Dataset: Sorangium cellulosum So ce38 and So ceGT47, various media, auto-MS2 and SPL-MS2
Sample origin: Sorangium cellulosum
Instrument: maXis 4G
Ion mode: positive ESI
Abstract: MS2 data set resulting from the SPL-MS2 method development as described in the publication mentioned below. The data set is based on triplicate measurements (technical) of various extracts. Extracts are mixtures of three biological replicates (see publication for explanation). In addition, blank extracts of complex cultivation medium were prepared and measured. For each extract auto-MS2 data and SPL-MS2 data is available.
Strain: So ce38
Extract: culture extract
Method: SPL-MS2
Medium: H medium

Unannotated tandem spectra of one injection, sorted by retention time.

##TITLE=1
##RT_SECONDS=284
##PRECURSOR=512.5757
199.1800=36
215.1398=9
227.1754=76
228.1776=13
284.1959=4
298.2118=100
299.2148=15
300.2158=4
369.2863=14
397.2812=4
$$$$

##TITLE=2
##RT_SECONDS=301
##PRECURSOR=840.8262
227.1745=12
298.2112=53
299.2141=8
327.2024=11
355.1950=20
397.2804=16
426.2350=8
444.2436=100
445.2467=25
751.4711=13
$$$$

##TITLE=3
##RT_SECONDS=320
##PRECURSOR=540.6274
185.1650=27
199.1801=14
213.1596=100
214.1634=14
227.1755=52
229.1542=15
312.2270=72
313.2312=13
326.2431=31
327.2461=10
$$$$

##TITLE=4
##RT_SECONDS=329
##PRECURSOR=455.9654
185.1643=5
199.1802=100
200.1834=9
213.1597=6
227.1755=88
228.1780=16
229.1547=25
230.1572=4
231.1702=15
434.1660=4
$$$$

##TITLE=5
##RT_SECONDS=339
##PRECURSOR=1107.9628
421.3450=69
422.3480=24
439.3557=100
440.3593=45
457.3657=47
458.3691=17
553.3903=12
597.3756=16
753.3572=24
1004.1432=13
$$$$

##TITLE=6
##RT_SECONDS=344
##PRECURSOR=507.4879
217.1336=73
218.1357=17
245.1277=100
246.1311=18
263.1380=45
360.1905=29
361.1900=6
392.1960=26
393.2005=7
501.5491=10
$$$$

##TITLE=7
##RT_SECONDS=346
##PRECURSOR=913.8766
355.1966=24
426.2326=33
502.2161=13
507.2591=18
539.3146=24
630.3212=100
631.3250=35
638.3843=30
709.4211=29
710.4219=14
$$$$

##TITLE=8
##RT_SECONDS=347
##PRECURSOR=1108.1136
321.0793=9
421.3452=62
422.3494=25
423.3574=14
439.3554=100
440.3587=38
457.3669=26
501.5469=10
571.3968=17
597.3764=12
$$$$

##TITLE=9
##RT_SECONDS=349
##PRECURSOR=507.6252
217.1331=80
218.1356=12
245.1280=100
246.1315=20
263.1383=30
360.1918=18
361.1910=9
392.1960=25
501.5504=13
502.2169=10
$$$$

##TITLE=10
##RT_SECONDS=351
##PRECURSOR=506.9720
185.0920=14
217.0812=13
217.1334=66
218.0138=13
245.1280=100
263.1390=33
360.1917=23
392.1962=25
445.2416=14
502.2189=19
$$$$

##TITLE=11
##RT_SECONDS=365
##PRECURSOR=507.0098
189.0876=86
212.1390=87
215.9979=100
217.0821=76
217.9947=67
230.1131=73
243.9915=73
283.9854=66
425.2866=66
445.2401=86
$$$$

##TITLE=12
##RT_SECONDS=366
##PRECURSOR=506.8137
189.0863=76
212.1026=71
215.9977=89
217.0817=94
217.9937=100
286.1024=70
317.1423=63
330.1286=54
425.2851=74
445.2404=61
$$$$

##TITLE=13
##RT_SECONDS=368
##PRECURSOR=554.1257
221.1281=96
227.1135=100
243.1338=44
249.1222=58
267.1086=30
356.1553=47
506.2201=97
506.5548=80
506.8871=82
507.2218=45
$$$$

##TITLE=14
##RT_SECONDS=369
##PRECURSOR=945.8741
421.3453=49
439.3554=61
506.2200=56
506.5547=40
506.8866=42
507.2198=42
553.7786=100
554.2781=58
758.8240=25
759.8260=44
$$$$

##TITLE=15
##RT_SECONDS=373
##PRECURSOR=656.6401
215.1387=39
221.1280=34
231.1125=100
243.1333=72
249.1230=71
250.1266=21
277.1175=75
295.1267=45
344.1951=91
491.2471=33
$$$$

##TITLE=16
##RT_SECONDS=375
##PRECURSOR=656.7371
215.1379=38
221.1284=52
231.1122=93
243.1336=77
249.1228=84
277.1182=68
295.1282=46
344.1953=100
408.2101=33
491.2473=47
$$$$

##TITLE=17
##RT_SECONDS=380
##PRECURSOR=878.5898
293.0958=35
317.0782=29
335.0863=70
374.0993=45
392.1082=86
393.1124=20
666.1880=31
667.1880=18
684.1974=100
685.2012=34
$$$$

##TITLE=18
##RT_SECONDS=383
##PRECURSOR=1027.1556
298.2109=21
355.1971=17
369.2849=9
397.2791=11
426.2341=17
630.3226=100
631.3252=32
652.3970=14
751.4685=22
822.5046=16
$$$$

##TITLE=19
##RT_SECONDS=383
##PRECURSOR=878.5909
293.0966=37
317.0764=52
335.0875=61
374.0985=50
392.1084=87
393.1125=23
479.1375=20
666.1873=37
684.1976=100
685.2015=46
$$$$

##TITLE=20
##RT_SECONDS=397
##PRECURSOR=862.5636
277.1041=19
317.0767=51
335.0880=57
374.0968=44
392.1092=100
463.1427=19
481.1529=22
650.1934=39
668.2036=97
669.2051=36
$$$$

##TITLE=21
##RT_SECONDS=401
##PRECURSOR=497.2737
237.2207=13
255.2318=8
311.2575=10
317.0765=100
318.0803=14
329.2692=16
335.0875=54
336.0902=9
337.0837=8
346.1013=9
$$$$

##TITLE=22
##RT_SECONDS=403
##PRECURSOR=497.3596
317.0767=100
318.0808=19
319.0725=11
335.0872=89
336.0899=20
337.0844=8
346.1032=9
347.1034=5
374.0971=15
392.1086=7
$$$$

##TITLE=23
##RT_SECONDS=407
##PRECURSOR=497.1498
317.0771=100
318.0796=22
319.0721=12
335.0876=29
336.0920=6
337.0877=3
346.1030=7
347.1036=4
374.0976=8
475.9604=3
$$$$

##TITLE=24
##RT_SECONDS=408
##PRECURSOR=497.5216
317.0770=100
318.0795=19
319.0735=9
335.0875=34
336.0900=7
346.1037=10
374.0970=11
375.1004=2
376.0966=2
392.1079=3
$$$$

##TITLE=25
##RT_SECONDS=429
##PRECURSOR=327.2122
208.9830=13
209.9910=6
235.0009=5
236.0078=7
237.0136=4
291.0084=5
291.0617=100
292.0654=23
293.0591=9
309.0714=27
$$$$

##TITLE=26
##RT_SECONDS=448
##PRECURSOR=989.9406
171.1380=100
189.1482=60
253.1072=50
257.1005=34
271.1173=84
281.1734=40
289.1270=20
307.1377=44
349.2214=53
350.2255=17
$$$$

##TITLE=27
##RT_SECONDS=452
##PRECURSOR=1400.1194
271.1169=29
272.1221=11
307.1385=19
321.1539=100
321.1910=29
322.1565=20
431.1902=15
439.1793=24
467.2113=16
599.2515=11
$$$$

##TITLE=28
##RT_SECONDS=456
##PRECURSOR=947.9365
253.1074=29
271.1167=69
272.1206=14
289.1279=31
307.1379=39
321.1537=100
321.1898=28
322.1561=15
431.1891=18
467.2133=14
$$$$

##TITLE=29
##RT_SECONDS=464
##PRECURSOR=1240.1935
253.1067=11
271.1176=41
289.1277=13
307.1384=26
321.1546=100
321.1902=30
322.1575=16
431.1898=10
439.1800=22
467.2112=14
$$$$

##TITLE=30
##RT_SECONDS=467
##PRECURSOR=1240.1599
253.1073=12
271.1175=41
289.1277=12
307.1385=26
321.1546=100
321.1905=35
322.1575=17
431.1902=11
439.1805=27
467.2104=15
$$$$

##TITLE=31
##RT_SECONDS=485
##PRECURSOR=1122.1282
239.0912=38
253.1064=33
257.1021=33
271.1170=90
289.1273=30
293.1222=28
307.1385=51
321.1537=100
335.2058=32
453.1953=35
$$$$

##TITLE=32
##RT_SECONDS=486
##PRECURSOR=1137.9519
171.1380=22
189.1485=17
239.0895=14
253.1058=19
271.1165=74
289.1278=22
307.1369=43
321.1537=100
323.1331=94
349.2215=39
$$$$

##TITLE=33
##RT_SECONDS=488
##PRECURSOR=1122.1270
171.1377=15
239.0914=26
253.1067=27
271.1168=60
289.1277=28
293.1217=15
307.1378=40
321.1538=100
322.1566=19
431.1892=18
$$$$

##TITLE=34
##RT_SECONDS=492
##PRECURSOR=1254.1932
257.1027=23
271.1173=48
289.1278=15
293.1216=14
307.1373=23
321.1538=100
321.1899=20
322.1579=20
439.1790=17
453.1946=24
$$$$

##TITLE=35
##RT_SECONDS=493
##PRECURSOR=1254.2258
257.1016=9
271.1171=25
275.1123=11
307.1378=12
321.1532=100
321.1896=21
322.1559=15
453.1944=15
1121.5615=17
1122.5625=10
$$$$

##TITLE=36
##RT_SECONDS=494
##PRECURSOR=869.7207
210.0858=19
594.2494=18
612.2584=22
665.2888=18
731.3342=54
732.3431=22
833.3590=21
851.3685=100
852.3722=54
853.3785=16
$$$$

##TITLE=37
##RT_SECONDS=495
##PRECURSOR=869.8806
456.2107=17
576.2465=14
594.2518=25
612.2620=30
665.2902=14
731.3384=52
732.3416=36
851.3702=100
852.3719=59
853.3751=16
$$$$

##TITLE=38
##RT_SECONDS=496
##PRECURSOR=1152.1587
171.1382=22
189.1483=15
271.1169=39
289.1273=12
321.1537=100
322.1570=20
323.1325=66
337.1485=11
349.2221=27
483.2066=13
$$$$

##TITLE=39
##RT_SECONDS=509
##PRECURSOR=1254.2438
239.0924=27
253.1069=46
257.1023=41
271.1175=100
293.1219=28
307.1385=93
321.1529=93
349.2206=62
439.1787=69
453.1935=28
$$$$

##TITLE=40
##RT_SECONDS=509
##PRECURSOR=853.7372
438.2031=13
521.2415=13
560.2486=15
578.2593=21
596.2689=22
715.3373=13
817.3599=21
835.3754=100
836.3769=56
837.3803=26
$$$$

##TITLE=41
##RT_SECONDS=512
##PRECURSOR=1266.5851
253.1064=41
271.1170=99
307.1381=84
321.1532=100
337.1469=29
349.2212=52
431.1898=36
439.1789=37
453.1949=42
467.2100=44
$$$$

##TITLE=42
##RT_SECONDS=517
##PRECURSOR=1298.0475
171.1380=15
189.1488=12
253.1068=16
271.1173=43
289.1277=15
307.1382=23
321.1539=100
322.1563=21
349.2203=38
467.2100=12
$$$$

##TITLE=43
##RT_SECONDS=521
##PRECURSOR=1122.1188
171.1370=31
189.1488=22
253.1075=25
271.1162=49
272.1207=19
289.1277=28
307.1385=58
321.1532=100
322.1561=21
349.2196=62
$$$$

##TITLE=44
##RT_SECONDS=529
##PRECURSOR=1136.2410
171.1378=26
189.1488=15
253.1071=17
271.1172=50
289.1281=19
307.1384=26
321.1542=100
322.1573=12
349.2218=29
431.1895=10
$$$$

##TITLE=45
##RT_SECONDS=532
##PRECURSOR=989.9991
171.1388=19
189.1494=12
271.1180=23
281.1747=12
289.1299=10
307.1371=14
321.1546=100
322.1572=19
349.2208=28
431.1898=14
$$$$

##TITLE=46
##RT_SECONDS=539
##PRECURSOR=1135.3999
187.1329=16
253.1060=18
271.1165=45
289.1280=14
307.1393=27
321.1537=100
322.1570=19
349.2217=38
431.1891=12
467.2108=13
$$$$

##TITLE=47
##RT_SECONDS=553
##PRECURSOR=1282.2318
253.1063=48
257.1018=21
271.1177=100
289.1275=28
307.1386=66
321.1539=88
349.2211=40
431.1889=28
453.1947=45
467.2097=30
$$$$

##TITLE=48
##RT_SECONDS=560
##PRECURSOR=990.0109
171.1382=16
189.1484=14
271.1172=35
289.1284=11
307.1382=12
321.1545=100
322.1563=17
349.2216=27
350.2244=8
431.1880=9
$$$$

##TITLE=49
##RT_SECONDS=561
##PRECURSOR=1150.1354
171.1381=22
189.1485=14
271.1177=19
281.1749=6
289.1278=5
303.1432=6
321.1544=100
322.1572=15
349.2212=29
350.2245=7
$$$$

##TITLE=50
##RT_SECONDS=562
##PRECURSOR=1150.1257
171.1380=19
189.1485=13
271.1176=17
281.1743=6
289.1277=5
303.1435=5
321.1544=100
322.1572=13
349.2217=33
350.2249=7
$$$$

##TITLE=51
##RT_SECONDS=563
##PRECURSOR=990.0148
171.1379=23
189.1486=17
271.1167=30
281.1733=12
289.1272=13
303.1428=8
321.1545=100
322.1568=29
349.2202=43
350.2271=10
$$$$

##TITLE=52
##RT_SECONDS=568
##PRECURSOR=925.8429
203.1804=10
305.0839=8
339.0898=8
365.3199=8
405.3510=22
406.3517=12
423.3603=100
424.3636=20
425.3685=8
599.3898=10
$$$$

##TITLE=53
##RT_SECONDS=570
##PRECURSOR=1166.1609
171.1384=39
189.1480=19
271.1172=21
321.1536=100
322.1579=29
337.1485=46
338.1509=16
349.2211=37
943.5263=13
944.5336=11
$$$$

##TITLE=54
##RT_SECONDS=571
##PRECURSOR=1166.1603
171.1376=32
189.1480=15
271.1167=25
281.1750=12
303.1417=9
321.1535=100
322.1555=16
337.1489=40
349.2207=38
350.2245=10
$$$$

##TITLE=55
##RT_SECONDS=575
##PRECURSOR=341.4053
156.0809=7
158.0599=9
196.1119=11
200.0701=18
202.0864=7
217.0968=9
268.2055=14
282.1853=8
324.1955=100
325.1983=25
$$$$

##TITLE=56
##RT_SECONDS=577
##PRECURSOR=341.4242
158.0596=7
196.1125=6
200.0711=17
202.0869=7
217.0965=11
264.1742=7
268.2054=11
282.1845=8
324.1950=100
325.1975=24
$$$$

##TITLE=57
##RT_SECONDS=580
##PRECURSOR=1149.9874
161.0820=8
171.1376=20
189.1497=17
271.1166=19
281.1760=10
285.1346=8
321.1541=100
322.1560=23
349.2210=42
350.2254=11
$$$$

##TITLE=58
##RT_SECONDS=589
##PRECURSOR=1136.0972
171.1381=17
189.1475=14
253.1076=27
271.1165=28
289.1281=20
307.1381=22
321.1534=100
322.1587=19
349.2216=26
431.1880=13
$$$$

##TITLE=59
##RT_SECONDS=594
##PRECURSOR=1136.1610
171.1375=31
189.1481=32
253.1077=60
271.1171=100
289.1276=24
307.1372=69
321.1527=100
322.1585=25
349.2213=55
431.1894=30
$$$$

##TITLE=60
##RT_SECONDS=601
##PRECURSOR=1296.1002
199.1695=39
217.1800=33
253.1060=20
271.1180=41
307.1376=41
321.1541=100
322.1569=23
377.2520=47
439.1789=33
467.2115=15
$$$$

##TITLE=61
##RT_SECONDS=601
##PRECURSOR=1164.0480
199.1688=55
217.1794=42
253.1076=18
271.1174=69
289.1282=14
307.1379=27
321.1539=100
322.1560=28
377.2527=29
431.1904=15
$$$$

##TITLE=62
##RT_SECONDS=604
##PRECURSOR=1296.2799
199.1688=23
217.1795=32
271.1168=37
289.1272=13
307.1383=27
321.1536=100
322.1575=17
377.2528=32
431.1902=12
439.1791=24
$$$$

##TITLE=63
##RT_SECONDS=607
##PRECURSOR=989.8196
171.1379=35
189.1498=17
253.1048=12
271.1172=53
289.1285=10
321.1537=100
322.1566=20
349.2204=39
350.2285=12
941.5061=10
$$$$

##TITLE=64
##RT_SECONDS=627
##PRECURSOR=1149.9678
171.1375=25
189.1487=16
271.1166=20
289.1264=7
303.1433=6
321.1536=100
322.1563=18
349.2215=30
350.2250=7
481.2265=9
$$$$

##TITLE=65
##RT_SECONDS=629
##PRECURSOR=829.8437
161.0813=8
171.1380=50
189.1486=21
271.1169=45
281.1731=12
303.1424=9
321.1527=100
322.1568=27
323.1586=7
349.2220=35
$$$$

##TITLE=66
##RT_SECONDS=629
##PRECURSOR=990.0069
161.0807=14
171.1383=41
189.1485=28
271.1166=37
272.1196=10
281.1737=14
303.1429=13
321.1532=100
322.1551=22
349.2208=50
$$$$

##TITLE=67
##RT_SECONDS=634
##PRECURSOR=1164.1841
199.1692=53
217.1799=40
253.1058=19
271.1171=50
272.1206=12
289.1270=13
307.1377=21
321.1534=100
322.1567=12
377.2528=15
$$$$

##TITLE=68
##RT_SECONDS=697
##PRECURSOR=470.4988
253.7224=10
299.1574=11
299.1823=11
315.1912=14
341.2068=28
342.2118=13
366.2362=10
448.3058=100
449.3092=41
450.3139=13
$$$$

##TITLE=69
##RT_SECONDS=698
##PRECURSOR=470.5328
341.2074=44
355.2168=14
445.4704=13
448.3043=100
449.3074=17
452.2794=15
$$$$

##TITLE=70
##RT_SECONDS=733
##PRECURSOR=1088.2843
209.1305=13
211.1487=14
235.1489=18
295.1686=15
309.1841=18
495.3239=100
496.3266=38
989.6432=39
990.6470=26
991.6481=18
$$$$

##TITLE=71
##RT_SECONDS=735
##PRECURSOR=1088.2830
209.1320=11
235.1477=16
263.1783=13
295.1674=13
301.1942=12
309.1861=16
495.3242=100
496.3279=51
989.6450=42
990.6516=29
$$$$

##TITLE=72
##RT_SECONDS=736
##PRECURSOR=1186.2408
235.1481=12
309.1845=16
373.2133=11
401.2461=13
415.2567=12
495.3245=100
496.3278=66
497.3298=11
989.6443=22
990.6441=26
$$$$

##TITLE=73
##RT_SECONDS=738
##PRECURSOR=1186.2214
209.1322=13
211.1465=14
219.1187=11
289.2178=11
295.1683=12
361.2173=11
495.3255=100
496.3287=48
989.6434=26
990.6461=16
$$$$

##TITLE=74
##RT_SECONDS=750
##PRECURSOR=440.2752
289.2176=6
311.2012=8
402.2964=5
418.2960=18
435.3148=5
440.2762=100
$$$$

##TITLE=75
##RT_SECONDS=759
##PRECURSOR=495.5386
181.1022=74
207.1166=77
209.1331=71
223.1493=80
233.1320=100
235.1481=78
247.1466=86
259.1483=68
261.1629=83
401.2463=73
$$$$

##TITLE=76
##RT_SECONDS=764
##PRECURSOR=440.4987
311.1983=47
312.2054=24
418.2958=100
419.3015=27
$$$$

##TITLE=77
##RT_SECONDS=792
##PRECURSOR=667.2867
303.2327=100
304.2354=17
341.1784=5
386.7486=6
451.2829=21
451.7841=12
470.2549=24
471.2579=16
599.3320=15
600.3368=7
$$$$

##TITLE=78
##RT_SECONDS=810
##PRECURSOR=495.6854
195.1169=90
209.1323=70
223.1480=64
233.1311=57
235.1478=64
247.1481=100
249.1639=57
263.1791=80
273.1620=58
342.2332=57
$$$$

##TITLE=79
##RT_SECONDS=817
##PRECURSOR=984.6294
303.2308=7
304.2359=7
432.3079=14
433.3146=6
454.2920=100
455.2950=32
456.3004=4
495.3236=9
496.3282=4
553.3290=5
$$$$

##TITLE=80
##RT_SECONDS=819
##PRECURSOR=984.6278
303.2309=16
304.2340=9
432.3103=25
433.3140=6
454.2911=100
455.2948=35
495.3241=8
553.3302=6
700.5206=6
885.5988=6
$$$$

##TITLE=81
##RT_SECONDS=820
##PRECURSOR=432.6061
147.1159=5
156.1037=7
175.1493=19
189.1635=9
219.1382=6
261.1904=6
303.2310=100
304.2342=18
$$$$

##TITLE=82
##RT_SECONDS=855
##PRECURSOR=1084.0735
317.2271=1
495.3240=2
496.3263=5
497.3329=1
553.2644=1
553.3275=100
554.3303=38
555.3328=11
$$$$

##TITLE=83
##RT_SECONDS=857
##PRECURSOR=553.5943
495.3222=47
535.3166=100
$$$$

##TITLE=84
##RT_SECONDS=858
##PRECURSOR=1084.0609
251.1761=3
495.3242=3
496.3254=5
553.3272=100
554.3314=49
555.3328=12
$$$$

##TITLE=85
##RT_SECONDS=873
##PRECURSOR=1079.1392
269.1537=3
491.3273=14
492.3308=3
495.3246=7
496.3238=5
509.3360=4
535.3168=8
553.3265=100
554.3300=30
555.3315=5
$$$$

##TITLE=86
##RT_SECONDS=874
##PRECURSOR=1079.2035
225.1642=3
491.3276=12
492.3275=4
495.3234=11
496.3251=4
509.3376=5
535.3164=10
536.3198=3
553.3273=100
554.3306=26
$$$$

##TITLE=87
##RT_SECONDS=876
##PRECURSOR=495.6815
195.1170=76
219.1155=60
223.1478=58
233.1321=69
235.1476=100
245.1307=62
247.1470=87
249.1635=56
261.1627=58
275.1805=64
$$$$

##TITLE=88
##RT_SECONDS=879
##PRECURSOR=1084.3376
200.1503=2
491.3267=14
492.3275=5
509.3380=3
535.3177=9
536.3217=3
553.3272=100
554.3307=49
555.3331=9
556.3363=3
$$$$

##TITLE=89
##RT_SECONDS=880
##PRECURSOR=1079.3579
197.1347=3
269.1520=4
491.3254=16
492.3291=4
495.3234=11
513.3387=3
535.3142=6
553.3267=100
554.3284=23
555.3347=4
$$$$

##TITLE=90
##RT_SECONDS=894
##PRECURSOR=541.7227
337.2634=92
429.6602=56
495.3210=100
$$$$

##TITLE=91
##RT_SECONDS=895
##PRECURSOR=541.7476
337.2634=100
495.3210=65
496.3265=47
$$$$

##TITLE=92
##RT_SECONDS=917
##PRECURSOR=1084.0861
491.3261=10
492.3329=5
509.3376=6
535.3193=6
536.3168=4
551.3105=6
552.3163=8
553.3273=100
554.3298=39
555.3363=9
$$$$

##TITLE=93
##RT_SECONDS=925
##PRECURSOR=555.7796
351.2780=100
$$$$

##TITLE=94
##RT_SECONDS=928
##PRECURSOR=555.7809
351.2798=100
352.2809=24
392.2260=16
495.3233=17
510.3309=14
529.3429=17
535.3230=15
553.3246=25
$$$$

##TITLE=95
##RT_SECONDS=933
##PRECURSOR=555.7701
260.3247=1
261.2011=2
351.2788=100
352.2818=24
353.2871=4
488.4084=1
495.3171=2
496.3319=1
513.3267=2
553.3300=2
$$$$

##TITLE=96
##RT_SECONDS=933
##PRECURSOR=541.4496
351.2824=7
541.4487=100
$$$$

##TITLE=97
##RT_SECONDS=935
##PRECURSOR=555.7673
147.0929=3
205.1941=6
236.7906=1
351.1573=1
351.2786=100
352.2819=30
353.2874=4
487.3983=3
551.3035=2
553.3134=1
$$$$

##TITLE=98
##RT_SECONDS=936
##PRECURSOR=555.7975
205.1965=5
351.2792=100
352.2817=23
353.2844=6
487.4029=2
513.3378=5
$$$$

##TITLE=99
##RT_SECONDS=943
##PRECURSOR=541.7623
170.9590=3
200.1315=16
201.1365=5
205.1938=6
244.9757=4
336.2562=5
337.2628=100
338.2669=25
349.2668=8
487.0522=4
$$$$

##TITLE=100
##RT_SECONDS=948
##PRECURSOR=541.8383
200.1320=13
201.1356=2
337.2633=100
337.3586=2
338.2660=24
339.2682=3
$$$$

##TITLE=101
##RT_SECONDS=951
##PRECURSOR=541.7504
200.1303=11
201.1364=3
269.2052=4
283.1139=3
313.2720=5
314.2786=4
337.2628=100
338.2650=28
339.2664=5
353.2651=4
$$$$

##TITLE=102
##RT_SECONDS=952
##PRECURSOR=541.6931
211.1426=6
313.2780=6
331.2812=5
337.2631=100
338.2674=28
515.4012=5
523.3787=6
524.3851=5
524.8796=7
525.3804=5
$$$$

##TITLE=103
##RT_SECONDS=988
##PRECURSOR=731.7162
302.2854=16
559.5043=28
569.5095=22
570.5203=37
571.5239=19
587.5206=43
588.5320=100
589.5369=45
591.4972=27
660.5284=19
$$$$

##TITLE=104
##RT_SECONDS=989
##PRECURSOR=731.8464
559.5076=29
569.5065=28
570.5211=52
571.5233=25
587.5184=28
588.5335=100
589.5356=55
591.4971=52
660.5301=27
661.5349=22
$$$$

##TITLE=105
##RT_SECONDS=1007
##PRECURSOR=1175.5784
279.2682=5
297.2801=2
395.2554=6
519.5125=3
617.4891=50
618.4935=19
619.4965=4
660.5317=100
661.5336=49
662.5364=13
$$$$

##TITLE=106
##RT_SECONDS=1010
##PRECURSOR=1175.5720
279.2679=4
297.2799=4
395.2535=8
521.4901=4
617.4872=46
618.4890=26
660.5307=100
661.5349=60
662.5375=13
663.5502=4
$$$$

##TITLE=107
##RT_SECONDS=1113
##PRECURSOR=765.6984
357.3279=4
550.6311=3
561.5132=15
562.5132=9
563.5244=5
617.6514=3
648.5288=6
660.5328=6
686.5475=4
765.7006=100
$$$$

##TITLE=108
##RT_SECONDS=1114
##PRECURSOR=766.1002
480.9984=13
550.6312=11
561.5134=100
562.5151=51
563.5245=15
622.5131=43
648.5320=27
660.5317=26
661.5382=15
686.5469=27
$$$$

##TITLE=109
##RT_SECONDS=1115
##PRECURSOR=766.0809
561.5126=100
562.5184=48
622.5178=19
648.5268=15
649.5338=13
660.5286=25
686.5449=22
700.5227=11
702.5413=11
729.5516=14
$$$$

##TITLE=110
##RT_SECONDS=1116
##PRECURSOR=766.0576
357.3241=12
500.8251=7
550.6236=7
561.5112=100
562.5176=41
622.5142=19
648.5340=20
660.5305=14
686.5440=15
728.5237=7
$$$$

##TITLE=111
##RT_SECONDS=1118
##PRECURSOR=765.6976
561.5125=23
562.5159=12
622.5190=8
623.5144=4
648.5332=9
649.5397=4
660.5297=8
661.5361=6
686.5443=6
765.6994=100
$$$$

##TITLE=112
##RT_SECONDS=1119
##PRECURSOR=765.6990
561.5122=18
562.5164=10
622.5095=10
623.5156=6
636.5281=8
648.5325=6
649.5368=9
660.5316=8
686.5508=12
765.6993=100
$$$$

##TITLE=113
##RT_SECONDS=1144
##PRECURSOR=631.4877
337.2715=9
570.4839=9
629.4725=6
631.4888=100
$$$$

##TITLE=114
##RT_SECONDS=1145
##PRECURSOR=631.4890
269.2839=6
337.2766=7
599.5060=7
622.5161=16
623.5150=7
631.4888=100
$$$$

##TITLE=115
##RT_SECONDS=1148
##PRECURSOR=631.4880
313.2703=5
337.2745=8
442.2579=4
596.4595=4
599.4982=5
622.5209=3
629.4977=4
631.4896=100
$$$$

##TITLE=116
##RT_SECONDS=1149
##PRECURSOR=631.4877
199.1500=4
337.2725=13
358.7983=5
531.4037=4
599.5027=9
622.5135=8
623.5123=7
631.4879=100
$$$$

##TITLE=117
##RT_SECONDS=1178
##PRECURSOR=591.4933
590.5226=5
591.4937=100
$$$$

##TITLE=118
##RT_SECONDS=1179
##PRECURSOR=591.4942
491.4087=5
589.5159=9
591.4933=100
$$$$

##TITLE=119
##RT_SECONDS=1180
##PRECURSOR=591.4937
264.2649=6
513.4531=7
549.4883=5
591.4935=100
$$$$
